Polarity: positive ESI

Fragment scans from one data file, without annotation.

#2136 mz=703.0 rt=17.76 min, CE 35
Mass | 307.0 | 435.0 | 517.8 | 553.0 | 558.1 | 558.7 | 573.1 | 574.4 | 575.1 | 588.9 | 592.5 | 593.5 | 607.1 | 613.0 | 619.4 | 625.4 | 628.8 | 632.7 | 636.5 | 638.4 | 639.3 | 642.8 | 646.3 | 659.0 | 659.7 | 664.6 | 682.6 | 684.7 | 685.6 | 686.5 | 687.5 | 693.8 | 700.9 | 702.6
I | 281 | 401 | 67 | 139 | 133 | 36 | 64 | 52 | 1000 | 36 | 31 | 65 | 34 | 76 | 45 | 45 | 165 | 47 | 61 | 188 | 115 | 58 | 38 | 113 | 32 | 35 | 46 | 237 | 54 | 44 | 51 | 229 | 52 | 73

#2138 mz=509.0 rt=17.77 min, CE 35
Mass | 345.1 | 381.0 | 434.9
I | 61 | 59 | 1000

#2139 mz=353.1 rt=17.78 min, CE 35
Mass | 167.9 | 171.8 | 202.1 | 207.8 | 216.0 | 218.9 | 224.8 | 225.9 | 226.8 | 228.9 | 230.0 | 230.8 | 235.1 | 242.8 | 244.0 | 244.9 | 247.9 | 262.0 | 263.0 | 271.0 | 278.8 | 282.2 | 289.0 | 293.0 | 295.0 | 296.1 | 296.9 | 298.0 | 309.1 | 314.6 | 324.8 | 334.9 | 335.8 | 342.9 | 351.1 | 352.9
I | 61 | 72 | 155 | 62 | 91 | 87 | 1000 | 198 | 380 | 118 | 129 | 85 | 60 | 313 | 171 | 246 | 53 | 73 | 47 | 66 | 137 | 54 | 685 | 54 | 50 | 194 | 961 | 64 | 57 | 192 | 58 | 225 | 60 | 58 | 58 | 93

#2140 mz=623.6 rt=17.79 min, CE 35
Mass | 175.1 | 235.1 | 257.2 | 263.2 | 274.2 | 307.1 | 321.2 | 326.2 | 332.2 | 343.4 | 344.3 | 350.4 | 361.3 | 403.2 | 420.4 | 421.2 | 431.2 | 434.9 | 449.2 | 495.1 | 553.5 | 563.5 | 605.6 | 606.4
I | 30 | 64 | 50 | 78 | 47 | 71 | 40 | 93 | 128 | 51 | 242 | 62 | 60 | 99 | 35 | 31 | 159 | 98 | 30 | 161 | 32 | 34 | 521 | 1000

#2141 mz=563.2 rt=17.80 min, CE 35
Mass | 413.1 | 435.0 | 480.7 | 498.6 | 544.9 | 545.6 | 553.6 | 554.2 | 555.0
I | 31 | 45 | 32 | 42 | 165 | 104 | 611 | 1000 | 32

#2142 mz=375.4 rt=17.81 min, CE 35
Mass | 224.0 | 238.0 | 240.0 | 241.8 | 245.1 | 247.0 | 249.1 | 256.0 | 264.9 | 269.9 | 282.9 | 301.2 | 307.1 | 308.2 | 311.0 | 312.1 | 315.1 | 318.8 | 328.7 | 330.0 | 331.0 | 346.9 | 356.9 | 357.8 | 365.9 | 366.7
I | 307 | 65 | 102 | 118 | 71 | 53 | 173 | 52 | 57 | 193 | 86 | 82 | 1000 | 55 | 896 | 33 | 30 | 31 | 145 | 107 | 73 | 106 | 76 | 48 | 37 | 43

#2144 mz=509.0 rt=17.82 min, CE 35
Mass | 345.1 | 381.0 | 435.0 | 499.9
I | 74 | 83 | 1000 | 42

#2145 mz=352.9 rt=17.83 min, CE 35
Mass | 168.1 | 172.0 | 202.0 | 207.8 | 215.9 | 218.8 | 224.8 | 225.9 | 226.9 | 228.8 | 230.2 | 231.1 | 235.0 | 242.7 | 243.9 | 244.7 | 248.0 | 262.9 | 271.0 | 279.0 | 280.1 | 285.0 | 289.1 | 293.0 | 296.7 | 297.7 | 307.2 | 308.4 | 314.6 | 333.0 | 334.3 | 335.0 | 336.1 | 342.9 | 347.4 | 353.0
I | 59 | 50 | 112 | 62 | 78 | 83 | 1000 | 194 | 174 | 84 | 44 | 39 | 46 | 329 | 77 | 143 | 43 | 85 | 47 | 112 | 37 | 46 | 524 | 41 | 549 | 56 | 72 | 58 | 77 | 90 | 51 | 189 | 76 | 72 | 40 | 64

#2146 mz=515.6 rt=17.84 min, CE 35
Mass | 157.9 | 174.9 | 208.1 | 225.1 | 242.1 | 257.1 | 258.2 | 271.2 | 274.2 | 278.3 | 306.1 | 341.2 | 365.0 | 367.3 | 368.2 | 382.2 | 385.4 | 387.0 | 399.3 | 402.3 | 441.0 | 446.7 | 451.1 | 453.3 | 455.2 | 470.2 | 471.3 | 473.4 | 497.3 | 498.4 | 499.4
I | 50 | 313 | 35 | 91 | 251 | 454 | 38 | 181 | 98 | 32 | 40 | 171 | 108 | 40 | 59 | 54 | 74 | 109 | 31 | 49 | 98 | 34 | 33 | 30 | 58 | 42 | 32 | 54 | 260 | 1000 | 145

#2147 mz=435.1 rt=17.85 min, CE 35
Mass | 307.0
I | 1000

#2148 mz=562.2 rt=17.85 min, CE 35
Mass | 489.6 | 544.8 | 553.7
I | 54 | 253 | 1000

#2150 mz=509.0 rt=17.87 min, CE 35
Mass | 344.9 | 381.0 | 434.9 | 500.5
I | 68 | 65 | 1000 | 30
